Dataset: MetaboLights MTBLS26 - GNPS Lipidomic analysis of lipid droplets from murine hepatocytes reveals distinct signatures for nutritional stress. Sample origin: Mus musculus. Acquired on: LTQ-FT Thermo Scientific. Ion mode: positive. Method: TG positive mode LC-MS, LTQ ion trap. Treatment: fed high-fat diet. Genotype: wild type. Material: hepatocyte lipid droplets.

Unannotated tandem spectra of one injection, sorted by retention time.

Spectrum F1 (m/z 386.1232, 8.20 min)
97.103 7
108.992 10
177.137 6
187.097 11
228.052 6
231.060 16
255.320 28
283.265 9
284.141 7
324.359 15
325.710 10
367.214 83
368.143 100
368.883 11

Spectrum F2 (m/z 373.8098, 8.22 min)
165.068 30
175.136 18
190.999 12
277.770 8
284.139 8
287.958 8
305.952 14
315.150 37
320.904 18
330.104 21
355.249 79
356.220 43
357.018 100
358.080 35

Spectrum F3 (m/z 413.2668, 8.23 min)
128.950 11
171.003 12
188.869 5
269.323 5
301.191 100
313.271 10
325.168 18
326.825 15
345.071 29
355.288 12
366.915 8
377.166 12
395.397 63
396.404 10

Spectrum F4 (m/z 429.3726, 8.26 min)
162.969 18
164.989 100
175.158 7
177.012 5
191.145 7
201.196 4
205.116 17
219.148 9
233.198 5
303.260 5
340.946 95
358.692 9
401.292 15
411.271 21

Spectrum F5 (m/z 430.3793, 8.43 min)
137.002 6
163.009 7
163.969 56
165.001 100
166.053 32
205.145 46
206.070 9
311.276 25
340.998 16
341.928 60
342.939 7
387.224 7
402.422 13
412.342 9

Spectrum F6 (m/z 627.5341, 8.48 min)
203.260 4
264.323 13
265.269 11
269.173 5
341.287 100
447.350 5
580.888 3

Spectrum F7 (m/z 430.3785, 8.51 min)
163.000 7
163.997 50
165.003 100
166.022 38
205.136 54
206.163 7
311.237 21
341.028 19
341.943 61
343.024 6
360.114 6
387.335 8
402.464 9
412.300 15

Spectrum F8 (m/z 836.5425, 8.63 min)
651.411 100
695.512 23
776.459 11
777.362 3

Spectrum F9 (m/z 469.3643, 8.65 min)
164.863 6
189.088 9
257.324 6
275.311 8
329.102 100
378.689 7
399.135 7
401.125 6
410.855 7
423.041 7
433.402 6
451.420 55
452.323 46

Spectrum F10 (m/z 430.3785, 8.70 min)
163.022 10
164.011 43
164.986 100
165.994 34
177.099 6
205.059 48
206.009 7
219.222 5
311.383 19
341.080 14
341.943 48
387.333 8
402.431 9
412.290 19

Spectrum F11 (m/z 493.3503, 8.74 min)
327.177 30
349.130 100
424.975 5
447.967 10

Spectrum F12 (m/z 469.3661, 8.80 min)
189.041 4
255.039 4
316.050 4
329.156 100
361.231 4
395.409 4
400.878 9
411.286 5
427.142 4
451.470 34
452.475 15
460.868 5

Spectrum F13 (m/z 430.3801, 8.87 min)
163.007 12
163.999 43
164.993 100
165.979 31
176.954 7
205.046 52
206.058 7
219.162 8
311.340 13
341.037 11
341.974 33
387.313 8
402.249 12
412.342 17

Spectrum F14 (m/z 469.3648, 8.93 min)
154.856 5
329.209 100
332.719 12
357.035 7
395.462 16
401.157 18
402.004 9
409.327 11
422.650 13
423.235 6
425.261 8
451.387 61
452.253 31
460.323 6

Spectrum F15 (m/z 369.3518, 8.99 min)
135.088 53
147.097 62
149.024 40
161.119 66
175.165 40
189.066 42
203.092 50
215.094 49
233.179 47
243.115 100
257.210 57
259.235 44
273.176 41
287.243 46

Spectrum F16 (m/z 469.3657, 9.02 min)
161.006 10
188.955 16
203.061 19
329.108 100
333.047 26
383.724 9
400.862 15
409.461 11
424.315 6
425.040 5
427.140 9
450.897 10
451.425 46
452.343 60

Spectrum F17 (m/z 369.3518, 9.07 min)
135.010 39
147.053 54
149.080 36
161.010 72
175.054 41
189.006 49
203.174 52
229.110 47
233.225 44
243.127 100
257.284 63
259.175 46
273.207 35
287.176 55

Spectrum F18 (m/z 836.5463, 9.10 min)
651.587 8
652.555 100
696.418 32
777.750 4
778.572 11

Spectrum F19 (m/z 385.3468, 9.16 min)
97.039 10
109.006 10
133.083 6
145.058 4
163.212 4
185.089 5
199.192 5
201.142 5
213.168 5
215.218 4
227.203 7
241.263 11
255.187 10
367.267 100

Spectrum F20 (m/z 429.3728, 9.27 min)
137.025 4
149.008 4
163.009 16
164.997 100
175.032 7
177.013 5
179.000 4
188.999 4
191.032 7
205.060 20
219.069 8
340.977 31
401.304 16
411.319 15

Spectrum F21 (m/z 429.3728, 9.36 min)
162.997 16
164.971 100
175.010 6
177.102 5
179.063 5
189.132 4
191.024 6
201.143 4
205.052 22
219.055 8
233.145 5
340.941 36
401.282 13
411.263 17

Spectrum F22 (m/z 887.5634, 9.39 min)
341.368 19
450.182 5
509.411 16
605.586 12
627.386 100
677.598 13
692.596 20
702.545 5
751.364 7
788.865 11
794.455 6
828.335 17
851.505 13
869.135 11

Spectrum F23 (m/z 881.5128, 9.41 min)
283.031 15
621.557 42
695.552 9
696.418 100
793.563 11
794.549 26
863.114 4

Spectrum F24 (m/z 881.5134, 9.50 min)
282.994 17
621.447 54
695.479 16
696.388 100
783.538 5
793.379 18
794.475 45
821.218 4
863.337 7

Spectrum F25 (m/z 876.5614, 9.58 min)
575.495 9
602.326 10
603.545 5
604.502 8
691.041 11
740.048 8
789.733 12
791.490 10
808.611 100
817.909 6
818.772 8
830.569 13
853.460 23
858.521 24

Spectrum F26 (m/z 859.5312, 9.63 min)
233.128 11
283.038 28
509.219 12
599.512 34
651.585 12
652.528 64
673.490 34
674.617 59
718.655 40
761.466 25
772.364 100
790.594 11
815.617 24
840.591 13

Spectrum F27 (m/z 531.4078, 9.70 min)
166.968 6
185.090 6
273.161 50
291.038 20
345.139 100
512.974 41

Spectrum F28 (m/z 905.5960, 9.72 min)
283.218 15
286.952 17
599.455 5
600.339 59
605.599 11
607.590 11
645.514 100
663.452 34
744.859 11
807.765 17
845.328 16
858.962 14
875.953 23
887.182 6

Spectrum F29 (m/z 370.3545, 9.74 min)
134.979 62
147.015 59
161.008 62
175.063 43
189.179 41
203.191 48
215.122 49
243.107 100
244.232 47
257.131 44
258.125 36
259.169 40
260.210 37
287.118 47

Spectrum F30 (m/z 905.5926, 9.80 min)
283.013 12
286.999 9
487.182 3
599.460 27
600.082 24
600.773 8
623.562 9
645.549 100
791.000 3
810.416 6
818.411 6
836.827 16
859.221 6
887.447 15

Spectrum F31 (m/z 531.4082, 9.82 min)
167.193 4
169.006 3
185.079 8
264.315 4
273.067 49
291.080 22
345.120 100
513.112 38

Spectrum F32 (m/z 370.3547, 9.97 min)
135.008 55
147.020 62
149.056 44
161.043 75
175.072 51
189.066 51
203.077 52
215.065 53
233.125 38
243.153 100
244.136 56
257.153 65
259.162 53
287.163 44

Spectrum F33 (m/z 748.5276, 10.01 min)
266.328 12
364.193 100
385.337 26
641.719 3
730.554 14

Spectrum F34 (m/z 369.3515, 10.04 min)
135.023 50
147.036 60
149.050 37
161.041 65
175.075 43
189.067 48
203.112 48
215.093 42
233.148 46
243.129 100
257.138 61
259.172 50
273.182 39
287.163 59

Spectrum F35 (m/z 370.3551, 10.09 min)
135.003 52
147.016 52
149.131 39
161.053 60
175.180 39
203.093 51
215.110 49
233.142 36
243.160 100
244.139 47
257.139 47
259.146 48
273.274 35
287.207 42

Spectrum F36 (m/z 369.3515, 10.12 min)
135.004 52
147.023 57
149.026 38
161.033 72
175.068 37
189.063 47
203.105 53
215.202 47
233.164 48
243.114 100
257.132 56
259.152 56
273.186 37
287.151 53

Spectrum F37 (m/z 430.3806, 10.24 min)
121.028 7
135.958 12
163.980 68
164.994 100
166.086 18
177.051 7
205.027 69
219.012 6
311.191 8
340.966 9
341.971 30
387.349 12
402.330 7
412.188 9

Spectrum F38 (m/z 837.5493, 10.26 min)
651.508 13
652.444 100
695.538 5
696.363 67
777.583 3
778.599 7

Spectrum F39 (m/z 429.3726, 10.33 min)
121.045 7
136.052 9
163.026 6
163.978 73
164.994 100
166.103 16
205.016 86
218.977 7
311.305 9
340.971 7
341.941 27
387.324 17
402.418 7
412.364 13

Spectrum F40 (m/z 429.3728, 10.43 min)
149.117 5
163.064 15
164.985 100
175.030 7
177.074 5
191.113 6
201.146 4
205.138 17
219.057 10
233.196 5
340.981 88
359.022 5
401.361 14
411.334 18

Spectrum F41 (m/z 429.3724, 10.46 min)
149.101 4
163.026 16
165.004 100
175.103 6
177.134 4
191.121 7
201.019 5
205.020 18
219.088 10
233.163 4
340.984 79
358.673 6
401.253 15
411.266 21

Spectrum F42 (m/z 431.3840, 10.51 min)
120.995 6
137.002 7
163.960 42
164.967 100
166.086 33
205.061 30
206.127 27
312.265 6
341.048 7
342.051 10
343.060 46
388.390 14
412.938 10
413.486 6

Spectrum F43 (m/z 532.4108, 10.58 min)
167.106 6
185.148 9
273.010 50
274.159 40
291.095 7
291.938 15
345.020 33
346.191 81
464.132 4
486.982 7
514.098 55
515.244 100

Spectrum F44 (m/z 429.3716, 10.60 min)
149.021 7
163.103 17
165.009 100
175.119 6
177.166 4
191.143 6
201.109 5
205.048 23
215.138 5
219.139 9
303.148 5
340.944 94
401.331 16
411.254 26

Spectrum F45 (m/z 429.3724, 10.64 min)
149.119 6
163.056 13
165.001 100
175.157 8
189.064 4
191.143 6
203.154 3
205.057 24
219.131 10
233.177 4
340.961 91
358.823 7
401.369 16
411.229 17

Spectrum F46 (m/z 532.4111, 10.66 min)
167.082 6
230.960 3
273.205 41
274.125 45
291.208 6
292.114 13
345.174 72
346.204 89
363.182 3
428.313 3
485.681 4
514.102 93
515.332 100
523.641 6

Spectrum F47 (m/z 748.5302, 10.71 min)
364.202 100
385.316 29
730.428 14

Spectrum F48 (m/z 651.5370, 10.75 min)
165.042 15
169.021 26
173.104 18
182.999 9
184.985 11
195.005 13
199.210 18
209.149 26
227.128 20
293.015 12
341.236 100
591.778 9
605.197 11
632.691 19

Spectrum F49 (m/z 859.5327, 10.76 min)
282.784 40
301.191 18
577.684 14
593.164 29
599.392 22
652.399 39
673.635 14
674.641 100
724.006 16
760.501 8
761.681 14
772.494 96
818.684 9
839.684 11

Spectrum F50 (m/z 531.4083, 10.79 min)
166.995 5
273.169 66
291.075 16
301.060 4
345.118 100
404.959 3
513.145 42

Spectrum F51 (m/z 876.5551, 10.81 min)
674.866 7
787.592 5
808.582 100
816.319 4
817.338 49
818.045 6
818.739 13
853.417 6
859.321 13

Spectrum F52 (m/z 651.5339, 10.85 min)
165.036 13
167.167 16
169.085 9
183.098 22
185.008 10
211.054 18
213.199 18
221.223 11
227.268 26
237.173 11
341.366 100
550.614 11
590.775 10
632.657 14

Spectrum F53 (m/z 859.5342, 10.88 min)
207.980 50
283.100 47
599.535 57
652.457 27
669.773 9
673.470 29
674.492 78
760.414 19
770.133 20
771.486 34
772.423 100
798.682 7
836.054 10
841.126 10

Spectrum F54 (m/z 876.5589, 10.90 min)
578.224 3
616.414 4
700.498 4
747.222 3
789.610 13
794.671 4
808.514 100
817.450 38
818.450 5
825.341 8
841.674 4

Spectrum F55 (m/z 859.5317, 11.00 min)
207.962 11
282.992 29
355.223 11
487.176 18
599.521 69
652.637 12
673.452 58
674.612 100
761.497 23
771.518 64
772.376 60
791.572 29
816.363 12
816.911 15

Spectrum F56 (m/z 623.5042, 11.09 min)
157.161 18
159.072 18
169.139 17
181.095 21
183.102 27
185.037 19
195.101 13
199.151 15
213.245 15
239.157 17
313.270 100
337.361 27
367.167 15
567.323 15

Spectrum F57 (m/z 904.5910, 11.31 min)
287.061 55
288.003 8
463.316 6
599.451 33
630.319 6
648.510 5
784.540 17
806.592 5
816.310 6
817.597 57
819.399 13
832.731 12
836.513 100
886.013 8

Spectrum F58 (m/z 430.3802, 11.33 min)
120.960 9
136.007 11
136.970 6
163.965 84
164.984 100
166.028 9
177.060 4
191.006 4
205.047 84
311.284 6
341.025 5
341.963 23
387.304 14
412.294 6

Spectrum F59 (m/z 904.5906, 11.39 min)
287.052 54
304.686 9
385.399 9
578.311 8
585.228 7
599.532 100
618.328 8
719.589 11
796.968 10
808.492 8
817.541 60
828.591 9
836.498 69
859.506 8

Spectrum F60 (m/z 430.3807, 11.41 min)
120.959 10
135.907 7
137.020 5
148.998 5
163.990 70
164.995 100
166.011 8
205.032 77
219.164 4
311.262 9
341.008 4
341.946 25
387.342 16
412.274 4

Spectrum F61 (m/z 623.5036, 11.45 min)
157.095 18
168.976 23
171.062 22
181.146 14
183.080 15
185.032 14
199.146 25
211.180 17
237.204 14
239.249 12
313.199 100
337.315 36
567.155 15
605.321 12

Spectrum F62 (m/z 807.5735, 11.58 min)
183.971 100
185.084 18
480.326 3
487.243 4
552.289 23
720.522 6
748.676 3
749.589 4
764.135 6
765.407 7
789.363 3
797.901 3

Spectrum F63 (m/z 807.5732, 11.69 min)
184.067 100
184.920 16
550.037 4
552.267 18
622.468 4
720.432 4
788.578 3

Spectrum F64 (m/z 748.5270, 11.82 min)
266.281 9
364.204 100
385.178 32
584.625 3
641.541 4
730.403 18

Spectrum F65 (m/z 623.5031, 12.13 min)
155.079 11
157.089 13
159.114 11
169.025 19
181.065 12
183.071 16
185.112 12
197.125 14
199.143 11
209.135 12
211.204 10
239.196 14
313.226 100
567.198 17

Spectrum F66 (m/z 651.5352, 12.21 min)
157.076 12
159.131 12
166.941 9
169.058 20
181.095 11
183.021 13
185.078 15
201.153 12
211.220 14
213.080 16
225.079 11
227.042 10
339.347 11
341.275 100

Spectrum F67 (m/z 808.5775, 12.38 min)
183.979 100
185.006 18
186.043 6
373.268 22
415.222 9
480.194 29
487.181 37
509.242 4
530.150 6
552.210 92
553.361 7
628.604 7
765.416 35

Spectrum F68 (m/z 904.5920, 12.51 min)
810.501 4
817.520 40
836.576 100
841.380 7
844.577 12

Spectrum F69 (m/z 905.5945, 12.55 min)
463.232 10
600.182 4
604.226 5
663.364 3
736.003 10
763.048 5
793.201 12
818.688 13
829.043 6
837.574 100
847.868 9
858.578 6
874.951 7
886.903 19

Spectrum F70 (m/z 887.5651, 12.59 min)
283.151 31
343.228 29
627.101 45
627.700 69
785.683 6
827.460 11
829.473 100
837.455 3
841.044 7
851.858 6
869.048 6

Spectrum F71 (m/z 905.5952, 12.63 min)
458.147 10
793.636 4
806.584 7
818.675 19
820.463 14
837.582 100
846.515 11
847.589 10
848.499 9
878.419 8
887.322 10
888.044 8

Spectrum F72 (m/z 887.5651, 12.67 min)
281.327 13
283.160 37
343.222 9
605.524 23
627.403 54
702.598 13
780.537 18
802.465 24
826.545 5
828.357 20
829.474 100
837.956 10
847.094 15
869.496 13

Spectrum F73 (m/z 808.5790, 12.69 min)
183.968 100
185.029 16
186.004 6
480.310 5
487.232 4
552.251 15
628.605 3
765.467 6

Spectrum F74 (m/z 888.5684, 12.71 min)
283.043 5
569.946 5
627.500 5
628.461 51
703.405 12
783.310 5
801.511 16
803.595 5
820.521 32
828.508 100
830.480 65

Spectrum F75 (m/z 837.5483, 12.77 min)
341.332 3
508.361 4
552.466 4
553.369 7
651.455 14
652.429 100
739.607 11
794.529 6

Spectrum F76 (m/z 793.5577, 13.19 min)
264.275 5
465.239 25
509.133 44
613.520 3
624.405 11
631.594 3
652.449 100
750.063 3
750.594 4

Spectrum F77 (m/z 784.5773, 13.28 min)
183.973 100
185.014 23
186.080 8
283.323 12
528.320 5
741.522 4

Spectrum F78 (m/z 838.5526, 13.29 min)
283.343 10
375.224 3
488.002 3
553.211 13
554.233 14
556.380 6
652.404 16
653.464 100
740.638 21
778.587 13
779.585 23
780.420 11
795.478 12

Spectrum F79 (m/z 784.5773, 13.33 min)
184.004 100
185.080 27
186.100 10
283.188 22
528.287 4
741.384 3

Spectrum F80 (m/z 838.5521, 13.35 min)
282.884 8
489.333 8
508.318 5
552.388 6
553.383 7
554.312 24
651.505 6
652.372 20
653.517 100
740.505 21
778.586 12
779.638 4
780.536 23
795.361 7

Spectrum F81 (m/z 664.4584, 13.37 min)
551.240 8
552.188 23
607.234 14
608.252 100

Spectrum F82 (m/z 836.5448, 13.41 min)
373.287 12
465.255 3
487.294 28
508.296 38
509.312 5
530.104 6
552.239 100
570.388 3
651.566 51
738.605 17
793.544 28

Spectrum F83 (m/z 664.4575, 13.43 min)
551.265 8
552.219 25
607.285 21
608.269 100

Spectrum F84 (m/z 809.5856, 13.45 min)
183.967 100
184.979 27
186.035 13
629.620 11
751.443 6

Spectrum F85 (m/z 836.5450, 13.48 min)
373.314 24
443.326 8
465.380 5
487.207 33
508.319 40
509.324 6
530.211 8
552.198 100
553.308 7
651.511 77
691.569 7
738.555 18
749.368 5
793.362 33

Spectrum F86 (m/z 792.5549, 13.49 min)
264.316 28
612.533 14
614.782 6
630.527 11
651.351 100
749.479 10

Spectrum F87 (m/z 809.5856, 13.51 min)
183.978 100
185.019 27
186.098 10
629.522 5
647.508 3
751.426 4

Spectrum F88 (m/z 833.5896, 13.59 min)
522.472 13
551.486 10
652.641 9
653.680 4
745.586 7
746.389 100
748.414 8
773.593 5
774.516 9
815.593 6

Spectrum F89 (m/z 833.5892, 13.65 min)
414.676 5
550.468 10
612.767 17
652.763 5
671.493 5
745.643 8
746.425 100
774.608 27

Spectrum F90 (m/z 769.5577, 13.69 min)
465.138 5
485.361 15
600.629 8
627.994 12
628.621 96
645.465 100
725.404 5
726.185 7

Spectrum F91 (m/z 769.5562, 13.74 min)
485.332 15
600.719 5
627.552 5
628.391 100
645.559 39
725.548 5
726.065 9
726.734 15
734.598 3
